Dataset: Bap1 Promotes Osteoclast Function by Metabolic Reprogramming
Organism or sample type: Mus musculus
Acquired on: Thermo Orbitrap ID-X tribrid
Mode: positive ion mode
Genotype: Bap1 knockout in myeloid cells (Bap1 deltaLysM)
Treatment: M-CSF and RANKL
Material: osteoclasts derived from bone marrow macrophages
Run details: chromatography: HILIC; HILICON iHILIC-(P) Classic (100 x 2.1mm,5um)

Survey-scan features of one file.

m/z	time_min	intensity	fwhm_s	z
111.080	11.52	6.5e3	19	-
540.822	11.52	4.2e3	17	-
211.133	11.52	3.7e3	96	-
170.092	11.52	3.2e3	29	-
146.165	11.55	7.7e4	8	-
132.077	11.55	1.5e4	10	-
484.827	11.55	1.2e4	8	-
136.076	11.55	9.6e3	80	-
103.956	11.55	6.9e3	11	-
218.186	11.55	6.8e3	11	-
133.063	11.55	5.5e3	17	-
72.081	11.58	3.1e4	17	-
89.107	11.58	4.3e3	8	-
281.948	11.58	3.9e3	10	-
99.067	11.58	3.9e3	54	-
142.086	11.58	3.8e3	29	-
198.953	11.61	1.1e5	13	-
88.112	11.61	3.4e4	11	-
202.924	11.61	1.4e4	17	-
112.112	11.61	1.3e4	9	-
115.075	11.64	5.0e3	28	-
242.917	11.68	1.6e5	22	-
264.899	11.68	1.2e5	20	-
157.170	11.68	5.7e4	34	-
128.950	11.70	9.7e4	7	-
286.881	11.70	7.5e4	25	-
454.846	11.70	1.8e4	23	-
516.846	11.70	1.6e4	10	-
392.845	11.70	1.4e4	30	-
538.828	11.70	1.4e4	19	-
684.810	11.70	1.1e4	11	-
326.874	11.73	3.4e4	28	-
370.863	11.73	2.3e4	19	-
990.757	11.73	2.1e4	12	-
236.933	11.73	1.6e4	25	-
476.827	11.73	1.1e4	10	-
800.812	11.76	1.3e5	15	1
250.949	11.76	6.9e4	19	-
274.919	11.76	6.5e4	17	-
234.925	11.76	6.5e4	15	-
274.903	11.76	5.3e4	8	-
696.820	11.76	4.5e4	12	-
685.830	11.76	4.2e4	12	-
168.950	11.76	4.2e4	17	-
581.838	11.76	4.0e4	12	-
612.838	11.76	3.5e4	7	-
727.820	11.76	3.5e4	17	-
302.905	11.76	3.3e4	17	-
968.775	11.76	3.3e4	17	-
811.803	11.76	3.3e4	10	-
561.829	11.76	2.9e4	10	-
844.775	11.76	2.9e4	12	-
634.820	11.76	2.8e4	12	-
791.793	11.76	2.8e4	8	-
643.839	11.76	2.7e4	8	-
128.961	11.76	2.6e4	19	-
539.847	11.76	2.2e4	12	-
864.784	11.76	2.2e4	8	-
519.837	11.76	2.1e4	8	-
658.776	11.76	1.7e4	10	-
274.936	11.76	1.6e4	19	-
84.911	11.76	1.5e4	14	-
833.785	11.76	1.5e4	7	-
738.812	11.79	1.6e5	12	-
252.928	11.79	1.4e5	17	-
316.921	11.79	1.3e5	17	-
822.794	11.79	1.3e5	12	1
358.893	11.79	1.2e5	15	-
694.848	11.79	1.2e5	12	-
422.885	11.79	1.0e5	13	-
356.913	11.79	9.6e4	17	-
296.918	11.79	9.3e4	17	-
636.793	11.79	8.4e4	12	-
760.794	11.79	8.3e4	13	-
884.793	11.79	8.1e4	13	-
906.776	11.79	7.0e4	10	-
782.775	11.79	6.6e4	13	-
610.866	11.79	6.4e4	17	-
778.830	11.79	6.1e4	13	-
769.812	11.79	5.0e4	8	-
718.803	11.79	4.7e4	7	-
780.802	11.79	4.7e4	10	-
665.821	11.79	4.4e4	10	-
707.812	11.79	4.1e4	10	-
462.877	11.79	3.7e4	13	-
170.950	11.79	3.6e4	13	-
623.829	11.79	3.5e4	8	-
749.803	11.79	3.0e4	8	-
354.895	11.79	3.0e4	14	-
550.838	11.79	2.8e4	8	-
603.819	11.79	2.5e4	10	-
408.870	11.79	2.5e4	13	-
342.898	11.79	2.4e4	10	-
687.802	11.79	2.3e4	8	-
68.728	11.79	2.2e4	17	-
68.727	11.79	2.2e4	17	-
506.867	11.79	1.9e4	12	-
853.793	11.79	1.8e4	7	-
802.784	11.79	1.7e4	10	-
528.850	11.79	1.7e4	13	-
